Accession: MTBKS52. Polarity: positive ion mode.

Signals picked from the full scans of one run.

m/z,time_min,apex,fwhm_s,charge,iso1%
596.185,4.53,3.2e1,4,-,-
682.157,4.53,1.7e1,4,-,-
777.090,4.53,1.5e1,4,-,-
112.022,4.53,1.1e1,4,-,-
110.019,4.53,1.1e1,8,-,-
223.992,4.55,2.0e0,4,-,-
114.977,4.56,9.1e0,4,-,-
117.936,4.56,8.1e0,6,-,-
117.974,4.56,4.1e0,6,-,-
186.964,4.59,3.0e1,6,-,-
102.017,4.59,5.1e0,3,-,-
110.023,4.60,1.3e1,6,-,-
115.973,4.61,1.3e1,6,-,-
564.233,4.63,2.0e0,4,-,-
559.167,4.64,1.3e1,3,-,-
111.987,4.65,1.7e1,5,-,-
112.966,4.66,1.2e1,5,-,-
156.968,4.67,9.1e0,5,-,-
102.012,4.67,7.1e0,9,-,-
360.176,4.68,2.6e1,4,-,-
111.021,4.69,3.4e1,12,-,-
313.144,4.69,2.4e1,5,-,-
112.020,4.70,1.9e1,26,-,-
169.981,4.70,1.1e1,8,-,-
595.182,4.71,3.0e1,6,-,-
659.242,4.71,2.0e0,3,-,-
149.030,4.72,6.1e0,3,-,-
130.011,4.73,8.1e0,4,-,-
141.963,4.74,3.6e1,18,-,-
655.205,4.74,1.9e1,3,-,-
832.250,4.74,7.5e0,4,-,-
468.061,4.74,2.0e0,5,-,-
479.136,4.75,2.6e1,3,-,-
303.882,4.75,7.1e0,3,-,-
609.172,4.77,4.1e0,2,-,-
143.967,4.78,8.1e0,4,-,-
145.935,4.79,1.7e1,3,-,-
186.960,4.79,3.5e1,6,-,-
130.014,4.79,9.1e0,7,-,-
112.962,4.79,7.1e0,9,-,-
